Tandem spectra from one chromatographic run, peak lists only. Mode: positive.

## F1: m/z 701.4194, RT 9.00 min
158.964:35 173.161:25 226.949:66 343.253:28 370.292:34 387.238:24 448.327:32 469.378:30 482.219:40 496.293:27 511.824:37 634.474:26 637.410:24 645.389:43 647.758:32 665.408:28 682.427:30 685.459:30 698.489:86 698.963:100 699.150:32 699.468:54

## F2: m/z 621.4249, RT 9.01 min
133.091:44 194.203:32 218.923:33 264.200:30 311.276:32 313.182:32 361.290:44 408.181:36 434.176:34 533.385:43 537.299:32 547.338:33 551.332:44 553.395:37 617.425:32 618.434:54 618.466:36 618.929:60 619.369:60 619.406:100 619.519:32 619.672:34

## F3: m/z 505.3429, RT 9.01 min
155.068:19 184.893:21 195.823:29 241.158:20 243.118:22 244.794:27 276.258:31 290.123:19 312.369:34 337.280:28 352.728:21 355.188:25 371.166:23 372.244:19 377.296:24 430.286:32 437.250:26 467.306:22 502.386:21 503.313:49 503.354:24 505.341:100

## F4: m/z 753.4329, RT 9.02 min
94.067:24 420.239:4 440.193:4 444.244:4 495.252:5 662.428:4 685.434:100 686.437:33 687.444:9 688.443:4 688.463:5 693.346:8 694.334:4 694.370:4 695.345:5 709.382:17 710.385:20 711.378:18 712.382:8 713.397:4 721.375:4 751.188:4

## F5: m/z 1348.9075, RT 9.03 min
410.843:2 553.401:2 576.869:1 586.918:2 608.376:2 608.939:2 682.479:2 685.435:100 685.612:2 686.326:2 686.438:66 687.444:11 687.704:2 688.433:3 688.487:2 691.407:2 691.905:2 692.424:3 692.891:2 703.430:2 733.596:2 1021.061:2

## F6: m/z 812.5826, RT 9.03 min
56.964:7 136.139:6 147.092:19 148.111:53 149.111:6 150.085:6 150.129:100 151.094:8 151.126:28 153.126:8 154.125:7 392.283:7 503.287:6 538.328:6 607.383:6 681.860:6 685.441:14 686.431:9 783.833:6 789.203:7 809.193:8 810.535:7

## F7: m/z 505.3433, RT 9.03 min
61.895:41 122.109:54 171.070:42 247.959:18 248.134:36 318.175:45 393.198:28 447.282:30 460.204:36 464.286:36 489.294:46 496.550:28 501.358:43 502.158:18 502.392:47 503.314:100

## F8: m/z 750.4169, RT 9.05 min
179.064:4 331.145:4 409.259:4 487.197:10 631.430:6 653.315:4 678.304:5 683.956:5 685.434:100 686.437:55 687.435:9 693.353:8 694.357:8 695.365:10 695.418:8 709.379:29 710.385:23 711.151:4 711.377:30 711.449:6 712.375:11 747.547:5

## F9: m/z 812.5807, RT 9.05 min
84.984:11 95.952:14 126.095:14 132.076:11 135.110:13 147.094:20 148.112:37 150.128:100 151.127:30 152.111:10 152.137:11 152.157:10 154.095:18 156.135:18 227.952:11 373.186:11 485.283:11 488.313:12 547.356:10 685.440:21 686.438:20 811.011:11

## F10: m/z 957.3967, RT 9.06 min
132.085:12 156.043:18 158.964:64 174.123:17 179.081:13 186.887:12 190.152:12 226.952:100 277.875:18 287.188:17 293.189:13 297.142:13 299.149:13 299.210:16 358.225:16 490.294:14 577.366:14 625.905:18 685.429:76 686.442:21 687.541:19 932.069:12

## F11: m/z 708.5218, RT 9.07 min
147.120:9 175.136:13 379.239:9 383.142:19 383.187:9 384.152:11 439.202:94 440.204:22 444.786:9 495.264:100 496.272:45 497.266:11 551.327:96 552.325:16 553.335:16 607.387:40 608.389:29 609.405:10 647.426:9 663.456:24 664.457:26 705.460:17

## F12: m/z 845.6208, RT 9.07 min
128.054:15 146.072:17 147.983:16 167.077:15 178.165:22 179.125:16 185.112:100 186.100:15 186.129:59 187.101:15 188.045:16 188.138:29 189.106:15 203.944:16 235.097:22 297.095:35 551.334:19 561.339:17 685.421:44 733.454:17 785.586:15 786.583:24

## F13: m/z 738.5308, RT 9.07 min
305.158:39 317.283:42 321.899:45 423.923:36 426.094:36 439.183:46 448.959:41 497.309:40 526.426:36 551.334:38 551.378:45 607.381:48 617.391:38 650.461:36 685.438:100 691.409:37 719.488:36 734.983:49 735.484:78 735.529:46 736.160:51 736.491:71

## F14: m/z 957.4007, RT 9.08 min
158.962:53 184.886:17 226.952:100 252.886:12 270.981:12 290.279:14 291.128:12 292.181:12 292.712:14 293.172:19 295.139:15 295.186:20 299.214:30 299.345:15 423.272:14 685.428:54 686.444:29 686.586:14 687.430:16 687.469:41 692.980:12 729.801:13

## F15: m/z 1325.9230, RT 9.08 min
96.969:12 133.100:15 252.877:14 378.960:15 439.205:27 440.206:21 458.762:12 495.265:100 496.264:44 551.329:87 552.326:43 553.328:14 561.335:14 607.387:98 608.402:35 663.259:12 663.449:84 663.541:14 664.457:63 666.471:18 777.805:13 885.870:13

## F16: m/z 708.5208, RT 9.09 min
226.954:9 327.077:15 349.208:6 383.142:22 383.861:7 384.151:9 439.203:51 440.210:29 495.265:100 496.274:33 551.327:57 552.328:19 553.330:7 607.388:44 608.397:21 609.307:7 609.397:8 663.450:20 664.461:7 665.438:9 669.470:9 687.466:8

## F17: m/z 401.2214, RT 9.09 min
72.945:27 102.928:25 147.082:29 147.113:24 161.129:26 191.150:32 222.020:39 231.021:25 263.059:57 264.033:41 267.103:29 278.090:100 279.094:28 283.071:25 284.097:24 291.076:26 303.176:29 305.958:30 307.244:29 325.653:25 352.684:31 362.180:28

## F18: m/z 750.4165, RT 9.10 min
158.988:8 315.051:11 331.152:9 380.309:7 495.276:18 551.319:8 607.388:10 635.459:13 648.401:7 653.320:7 685.436:100 686.435:29 687.440:15 692.433:8 693.347:14 695.348:11 702.591:7 709.380:45 710.386:15 711.378:30 712.383:8 713.396:7

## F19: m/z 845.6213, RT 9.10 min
124.107:27 147.082:27 158.096:26 182.086:33 185.114:89 186.113:34 193.040:28 279.095:41 449.215:30 516.364:30 561.347:37 673.464:70 685.425:53 686.448:40 733.464:32 733.526:48 765.364:27 785.565:30 785.621:34 786.672:27 842.638:31 845.610:100

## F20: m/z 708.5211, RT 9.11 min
307.109:9 327.078:11 328.085:4 363.172:5 383.141:51 384.146:17 439.205:74 440.205:21 441.213:4 495.267:100 496.271:35 497.269:10 551.324:48 552.331:28 607.393:48 608.393:18 609.398:6 647.426:5 663.442:16 664.450:9 687.480:4 688.478:5

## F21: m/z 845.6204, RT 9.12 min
179.122:30 184.111:13 185.111:52 198.001:12 207.099:23 215.080:12 279.084:32 280.105:20 297.096:19 377.218:13 561.332:19 562.338:19 562.345:15 588.172:13 658.372:13 673.443:20 685.435:20 686.421:17 734.489:17 785.603:20 786.575:13 845.609:100

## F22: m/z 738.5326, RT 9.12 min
129.062:57 158.963:57 226.957:61 230.126:57 238.895:57 265.959:90 282.954:69 306.895:62 333.137:62 409.279:62 441.212:60 448.967:69 495.273:60 514.913:56 607.382:57 669.361:60 670.969:75 685.430:75 701.931:61 735.495:74 736.487:96 736.537:100

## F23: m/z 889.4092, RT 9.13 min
76.994:23 119.965:22 158.961:27 165.104:22 223.098:39 224.135:37 225.137:66 225.203:37 226.127:40 226.960:44 227.096:27 227.126:33 227.156:67 227.201:22 228.139:23 228.172:100 230.239:23 231.166:27 436.218:24 495.270:26 663.432:24 685.424:47

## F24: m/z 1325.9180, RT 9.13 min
47.993:14 226.954:15 226.959:22 305.854:15 439.211:16 440.205:17 450.838:20 495.267:78 496.261:27 497.284:27 551.270:15 551.326:92 552.325:22 607.395:100 608.393:22 609.399:19 663.450:51 664.457:24 665.452:18 685.429:24 854.787:16 1034.670:15

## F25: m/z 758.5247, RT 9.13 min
94.065:100 95.065:22 99.949:15 150.029:13 247.116:12 322.210:12 331.185:14 379.739:12 381.665:15 420.263:13 428.743:15 439.198:23 440.218:16 459.739:14 495.262:24 548.992:18 607.372:12 608.359:15 687.427:21 688.436:16 688.456:20 755.388:13

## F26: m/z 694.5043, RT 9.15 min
183.086:35 216.913:29 322.878:26 356.400:28 383.137:32 385.234:32 411.940:29 439.206:76 440.204:30 465.771:27 495.269:100 496.267:51 497.259:26 506.287:30 513.396:32 551.314:58 551.346:45 552.780:27 663.459:50 690.466:32 692.387:46 692.890:32

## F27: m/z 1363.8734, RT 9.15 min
242.929:9 320.936:10 330.251:11 407.228:9 551.320:9 591.318:12 608.246:14 630.379:9 634.895:11 685.433:16 686.417:15 701.407:100 702.415:39 702.495:9 703.391:22 703.425:11 703.441:11 704.409:18 709.510:11 1063.536:11 1070.264:10 1139.151:9

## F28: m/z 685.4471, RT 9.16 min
385.155:35 440.209:100 495.265:36 496.268:74 497.276:72 552.327:47 553.334:65

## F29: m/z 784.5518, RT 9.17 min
74.079:4 93.928:4 101.966:3 102.958:3 107.074:5 120.063:3 122.041:3 122.097:100 123.095:16 124.090:20 226.957:4 329.254:3 439.208:8 494.334:3 495.250:12 551.322:6 607.379:13 640.368:3 685.433:4 686.435:7 693.440:3 751.580:4

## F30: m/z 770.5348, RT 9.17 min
107.078:18 108.081:100 109.076:63 110.085:19 158.121:22 158.971:26 159.984:20 219.005:22 226.953:60 306.907:22 346.713:20 394.212:27 401.234:19 438.290:26 474.280:25 551.358:19 687.454:20 705.721:23 730.472:20 737.417:19 750.483:21 767.459:24

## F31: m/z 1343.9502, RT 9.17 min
495.268:4 496.268:1 497.297:1 551.325:5 552.333:1 553.342:2 607.389:7 608.397:2 609.411:1 659.486:1 663.451:13 663.519:1 664.451:3 665.453:2 685.066:1 685.436:100 685.738:1 686.438:35 687.435:7 687.860:1 689.651:1 704.464:1

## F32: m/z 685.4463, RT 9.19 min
383.137:47 384.139:60 385.145:49 439.194:48 440.203:99 441.209:49 496.274:100 497.274:93 553.341:52 683.826:42

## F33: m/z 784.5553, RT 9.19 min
66.092:6 107.076:6 118.033:5 122.056:5 122.097:100 123.095:30 124.085:5 124.107:6 125.094:6 127.074:6 221.964:6 224.921:7 341.264:5 383.140:10 439.195:10 495.259:8 496.256:10 551.314:7 592.834:5 608.394:5 665.486:5 691.445:6

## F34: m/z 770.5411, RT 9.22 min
93.054:19 108.082:100 109.080:17 128.952:18 158.968:19 174.888:18 239.104:20 242.238:19 280.848:17 402.774:29 441.266:20 469.256:18 511.261:17 582.705:23 604.902:18 605.691:19 607.455:15 608.373:17 623.696:16 686.435:17 723.635:17 766.505:16

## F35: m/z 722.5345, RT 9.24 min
216.925:8 236.908:6 247.200:8 252.138:6 252.884:8 268.963:8 394.722:8 400.711:6 439.204:11 472.206:7 495.268:12 551.330:11 582.960:6 608.394:7 662.745:9 682.467:6 683.939:7 684.373:6 684.845:6 685.433:100 686.438:39 687.038:6

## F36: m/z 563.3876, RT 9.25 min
107.969:64 129.040:67 184.173:88 190.993:45 191.183:74 220.930:86 232.833:55 264.160:69 297.893:50 346.787:45 369.343:60 371.764:64 379.866:47 384.766:52 389.237:86 448.187:78 448.309:84 452.732:38 508.825:100 517.368:38 540.375:48 561.396:88

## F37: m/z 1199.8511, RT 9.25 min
219.135:22 226.949:17 242.929:20 259.173:29 535.468:20 537.395:100 538.391:52 541.435:19 582.302:19 586.252:19 607.392:19 630.834:23 653.962:17 685.421:25 686.440:17 686.490:24 687.428:26 701.413:25 800.519:18 826.180:17 996.332:32 1066.302:18

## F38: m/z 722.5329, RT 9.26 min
143.083:12 169.094:12 327.083:12 401.250:10 439.198:13 456.344:11 459.192:20 495.287:12 497.788:12 528.724:12 608.349:15 608.393:13 616.090:13 659.516:11 683.893:11 685.127:10 685.434:100 685.503:18 686.438:52 703.545:10 718.441:11 719.492:10

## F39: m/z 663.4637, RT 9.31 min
195.781:24 214.913:53 218.911:24 220.930:28 327.097:23 383.137:51 385.137:29 402.910:27 439.210:32 440.198:42 441.212:27 443.850:24 454.865:25 459.730:25 460.990:23 495.263:92 496.271:100 497.284:24 550.354:25 551.338:75 591.376:27 647.443:32

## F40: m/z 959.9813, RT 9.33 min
140.955:24 214.922:100 217.964:23 219.109:21 222.905:24 232.925:33 250.943:21 266.901:20 281.119:22 302.023:28 307.146:21 342.100:23 347.117:21 417.306:25 453.322:23 476.854:23 505.978:32 609.764:23 662.638:21 720.817:24 748.256:44 932.069:23

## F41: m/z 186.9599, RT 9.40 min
97.973:82 98.966:80 101.038:10 105.036:54 116.976:74 118.938:84 118.969:72 119.058:68 119.967:84 125.988:80 126.966:88 128.965:100 129.944:74 130.964:80 152.963:36 163.942:96 164.979:78

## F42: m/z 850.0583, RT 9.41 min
140.915:20 186.922:40 209.938:26 319.949:25 451.434:23 479.526:30 543.981:24 551.705:27 556.694:29 560.604:26 616.125:29 620.405:45 637.737:33 650.394:37 655.984:20 671.969:41 676.952:28 693.619:26 694.017:29 716.298:27 746.493:20 808.001:100

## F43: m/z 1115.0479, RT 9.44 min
44.994:10 192.934:12 194.034:100 194.069:15 195.030:13 195.049:12 196.034:39 197.033:18 197.106:12 207.036:12 303.044:13 473.959:13 588.872:16 738.715:12 800.052:19 808.926:11 825.677:14 848.038:22 917.585:15 922.034:11 985.925:13 994.718:12

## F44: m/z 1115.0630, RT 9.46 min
60.977:8 66.954:11 87.879:12 149.016:7 168.960:18 174.016:11 187.971:9 193.117:8 194.034:100 194.866:10 195.764:7 196.033:42 568.780:15 678.262:11 704.748:11 846.590:6 864.455:10 876.151:10 922.027:14 1013.695:11 1029.924:7 1043.484:7

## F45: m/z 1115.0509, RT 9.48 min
50.976:8 84.007:10 115.027:10 120.937:9 136.069:10 176.025:9 181.995:12 192.016:10 194.036:100 194.100:11 195.039:19 196.034:36 197.042:8 205.022:8 299.944:10 390.302:8 830.775:12 895.599:9 950.117:11 974.752:8 1015.033:9 1015.889:11

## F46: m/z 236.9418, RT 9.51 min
92.053:24 104.961:41 113.979:58 116.907:19 128.947:23 134.941:57 138.818:51 139.892:30 151.941:62 162.948:49 163.912:49 165.908:40 168.926:50 169.105:14 172.902:47 178.926:100 181.922:37 183.914:66 211.160:38 216.925:62 218.876:49 226.871:23

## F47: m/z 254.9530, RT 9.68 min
112.991:42 118.965:55 139.920:42 140.918:45 145.104:48 160.861:39 161.918:27 167.915:27 168.926:41 170.097:41 170.926:43 171.961:52 173.059:33 174.915:34 178.920:38 183.919:100 185.917:45 186.928:33 198.930:83 208.930:28 210.865:35 234.954:83

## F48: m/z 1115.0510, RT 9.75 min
107.963:11 116.118:10 178.997:11 179.818:10 194.034:100 195.027:7 195.055:10 196.035:36 197.032:6 199.056:7 199.092:10 204.028:9 465.444:8 577.419:10 644.914:6 674.107:9 784.574:8 847.842:8 889.569:6 921.943:9 922.019:7 970.550:7

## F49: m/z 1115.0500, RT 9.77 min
113.928:11 143.965:13 148.065:12 148.980:11 152.924:15 174.000:8 178.016:11 189.892:9 192.024:17 194.035:100 195.040:14 196.035:56 197.078:14 199.101:16 215.997:12 399.422:12 403.266:14 444.106:11 629.750:16 679.637:11 922.046:10 963.494:10

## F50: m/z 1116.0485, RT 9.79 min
105.866:9 107.005:8 107.965:11 112.086:7 174.007:14 179.000:10 192.009:9 194.035:100 196.031:42 204.044:17 585.086:10 809.787:12 817.326:11 833.732:11 856.807:10 938.484:13 943.979:7 966.394:9 1002.939:11 1020.888:9 1063.348:9 1095.742:11

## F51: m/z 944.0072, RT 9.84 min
106.954:25 194.050:19 236.110:19 423.333:17 451.492:17 472.984:17 584.383:15 607.593:24 607.711:18 641.965:24 667.987:18 687.624:14 704.912:17 724.824:23 731.775:22 733.213:23 757.035:20 758.777:19 786.302:24 819.381:20 922.022:17 943.998:100

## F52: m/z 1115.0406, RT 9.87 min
57.918:17 107.973:16 171.990:15 175.977:23 177.006:15 193.820:11 194.037:100 195.027:15 196.033:62 197.033:20 198.102:13 199.084:15 202.009:12 306.853:13 337.901:10 661.711:12 662.745:10 704.749:11 737.152:18 846.677:19 875.073:17 883.542:15

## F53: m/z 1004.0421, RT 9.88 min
133.983:37 192.158:45 417.440:22 444.869:48 455.455:54 548.120:22 661.685:19 704.775:30 739.629:22 756.318:53 778.681:35 781.955:22 788.045:27 839.580:29 891.927:34 896.873:29 922.051:23 923.019:35 923.841:28 944.017:100 944.982:22 946.023:19

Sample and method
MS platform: maXis
This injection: dose: 10 µM; extract: methanol; run type: standard
Data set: NIH Pharmacologically Active Library
